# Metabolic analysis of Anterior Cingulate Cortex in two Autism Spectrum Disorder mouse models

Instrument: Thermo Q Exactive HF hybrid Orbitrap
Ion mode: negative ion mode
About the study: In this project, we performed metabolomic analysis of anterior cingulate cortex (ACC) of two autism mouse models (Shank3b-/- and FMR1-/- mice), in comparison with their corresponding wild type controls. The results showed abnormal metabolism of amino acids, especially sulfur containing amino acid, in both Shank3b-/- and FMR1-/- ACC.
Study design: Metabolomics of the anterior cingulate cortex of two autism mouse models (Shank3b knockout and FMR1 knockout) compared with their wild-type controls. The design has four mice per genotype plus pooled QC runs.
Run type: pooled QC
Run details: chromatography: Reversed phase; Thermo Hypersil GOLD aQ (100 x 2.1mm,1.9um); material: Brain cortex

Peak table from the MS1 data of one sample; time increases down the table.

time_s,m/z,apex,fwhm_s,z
207,236.037,2.0e5,4,-
207,235.038,1.2e5,4,-
208,399.024,1.3e5,23,-
209,234.987,1.3e5,86,-
209,283.089,2.7e5,22,-
209,235.912,1.7e5,1,-
209,116.907,1.5e5,1,-
210,116.906,2.1e5,2,-
211,116.934,1.2e5,11,-
211,235.044,1.1e5,4,-
212,236.043,1.9e5,3,-
212,365.136,2.6e5,14,1
212,160.893,3.5e5,261,-
212,116.906,2.0e5,3,-
212,116.924,1.1e5,6,-
213,161.895,2.2e5,254,-
213,116.951,1.8e5,3,-
213,236.036,1.6e5,1,-
215,116.932,1.4e5,6,-
216,116.952,1.9e5,10,-
217,236.037,2.0e5,1,-
217,235.039,1.2e5,2,-
217,235.906,2.1e5,2,-
217,259.130,1.5e5,10,-
217,116.950,1.4e5,2,-
217,234.909,1.3e5,2,-
219,116.906,1.9e5,7,-
223,116.933,1.5e5,5,-
224,116.951,1.8e5,2,1
225,121.030,7.5e5,11,-
225,156.895,3.1e5,258,-
225,236.037,2.2e5,4,-
225,235.038,1.3e5,5,-
226,116.932,1.8e5,2,-
227,116.907,1.9e5,3,-
228,234.866,1.2e5,265,-
229,236.040,2.2e5,9,-
229,236.037,1.7e5,4,-
230,235.043,1.4e5,11,-
230,116.951,1.9e5,4,-
231,234.909,1.4e5,6,-
232,121.030,7.3e5,3,-
233,229.930,2.1e5,266,-
233,116.906,1.9e5,2,-
234,116.907,1.8e5,4,-
234,409.830,1.2e5,239,-
234,143.072,2.7e5,588,-
235,235.988,2.0e5,86,-
236,235.909,2.3e5,26,-
236,116.906,2.0e5,3,-
236,234.912,1.4e5,8,-
238,116.907,1.8e5,2,-
239,116.933,1.5e5,15,-
239,236.037,1.9e5,7,-
240,234.909,1.2e5,5,-
240,235.906,1.9e5,5,-
241,116.953,2.0e5,5,-
241,187.098,2.3e5,12,-
241,235.913,1.1e5,3,-
241,101.061,4.7e5,41,-
243,234.911,1.4e5,3,-
243,236.043,1.4e5,4,-
243,116.906,2.2e5,5,-
243,662.159,1.1e5,8,-
244,330.576,1.2e5,10,2
244,236.040,2.3e5,9,-
244,121.030,9.2e5,5,-
245,235.912,1.7e5,3,-
245,234.915,1.1e5,4,-
245,116.952,2.1e5,6,-
246,116.905,2.0e5,3,-
246,121.030,1.1e6,11,-
246,116.934,1.1e5,8,-
248,235.041,1.5e5,9,-
248,283.272,1.2e5,4,-
248,235.905,1.9e5,6,-
249,116.924,1.6e5,20,-
249,234.908,1.2e5,6,-
251,236.037,1.7e5,3,-
255,116.934,1.2e5,6,-
255,116.906,2.1e5,8,-
255,236.043,1.7e5,2,-
255,235.045,1.1e5,5,-
257,235.912,1.6e5,2,-
257,116.907,1.4e5,2,-
259,116.907,1.7e5,3,-
260,234.911,1.5e5,19,-
261,235.045,1.2e5,4,-
262,235.038,1.3e5,8,-
263,116.923,2.0e5,3,-
263,236.043,1.7e5,2,-
264,121.030,7.3e5,2,-
266,116.952,1.8e5,4,-
266,116.907,1.8e5,5,-
266,236.043,1.7e5,4,-
266,235.045,1.1e5,4,-
266,158.894,2.0e5,243,-
269,235.906,2.0e5,5,-
269,236.036,1.6e5,2,-
269,234.909,1.2e5,5,-
269,121.030,7.6e5,5,-
270,235.985,1.8e5,9,-
271,116.933,2.5e5,8,-
273,236.039,2.2e5,4,-
273,116.951,1.8e5,2,-
274,116.906,2.0e5,1,-
274,121.030,7.5e5,20,-
276,234.908,1.1e5,2,-
277,236.039,2.3e5,2,1
277,116.951,2.0e5,2,-
277,235.913,1.3e5,2,-
277,236.043,1.8e5,8,-
277,285.889,1.5e5,263,-
278,236.036,1.9e5,2,-
280,235.913,1.3e5,3,-
280,116.952,2.3e5,3,-
280,214.860,2.3e5,117,-
281,235.039,1.4e5,3,-
282,190.055,1.4e5,11,-
282,164.111,1.2e5,6,-
282,240.909,2.2e5,23,-
283,246.075,1.3e5,13,-
283,218.853,1.2e5,27,-
283,235.906,1.9e5,4,-
283,342.030,1.6e5,12,-
283,234.908,1.2e5,11,-
284,147.046,3.7e5,13,-
284,234.912,1.4e5,4,-
285,327.016,1.6e5,14,-
285,281.011,1.5e5,12,-
285,235.045,1.2e5,2,-
285,340.034,4.8e5,14,-
285,341.032,9.8e5,13,1
285,280.013,1.7e5,13,-
286,235.912,1.6e5,5,-
286,164.109,1.3e5,6,-
287,116.952,2.3e5,3,-
290,236.036,1.8e5,1,-
290,235.038,1.2e5,2,-
292,235.905,2.0e5,5,-
292,234.908,1.3e5,2,-
294,235.042,1.5e5,15,-
295,236.040,2.4e5,22,-
297,234.913,1.5e5,8,-
297,236.035,1.1e5,2,-
299,116.905,1.7e5,1,-
300,116.951,1.7e5,3,-
300,234.908,1.1e5,3,-
300,236.036,1.4e5,3,-
302,235.044,1.3e5,2,-
303,235.988,2.0e5,19,-
303,235.910,2.5e5,17,-
303,116.906,2.0e5,5,-
303,116.951,1.6e5,5,-
304,236.036,1.2e5,1,-
304,233.868,5.8e5,297,-
304,121.030,7.7e5,24,-
305,236.040,2.6e5,7,-
305,116.952,1.9e5,2,-
306,235.906,2.2e5,4,-
306,234.908,1.4e5,3,-
307,293.115,1.4e5,7,1
308,283.069,2.4e5,12,-
309,234.914,1.6e5,5,-
310,116.951,1.7e5,2,-
310,116.905,1.6e5,3,-
310,236.036,2.1e5,2,-
310,235.038,1.3e5,3,-
311,116.907,2.0e5,2,-
311,410.828,1.2e5,177,-
312,383.115,4.3e5,14,-
312,234.908,1.1e5,2,-
316,235.905,1.8e5,2,-
316,234.908,1.1e5,2,-
316,188.987,1.9e5,7,-
317,116.932,1.5e5,4,-
318,208.951,5.2e5,390,-
318,235.988,2.0e5,98,-
318,234.990,1.3e5,81,-
319,236.040,2.6e5,19,-
319,116.952,2.0e5,3,-
319,235.042,1.6e5,24,-
319,235.906,2.2e5,3,-
320,207.953,1.1e5,294,-
320,116.923,4.1e5,2,-
323,116.905,1.9e5,2,-
323,234.909,1.4e5,2,-
323,203.024,1.1e5,357,-
324,236.036,1.9e5,3,-
325,116.923,4.0e5,2,-
325,116.952,2.0e5,11,-
326,234.913,1.4e5,5,-
327,971.312,2.0e5,5,2
328,122.025,3.9e5,507,-
329,116.922,4.5e5,1,-
333,116.907,1.7e5,2,-
333,236.043,2.1e5,9,-
335,236.036,2.1e5,8,-
335,235.038,1.2e5,8,-
335,232.870,3.0e5,292,-
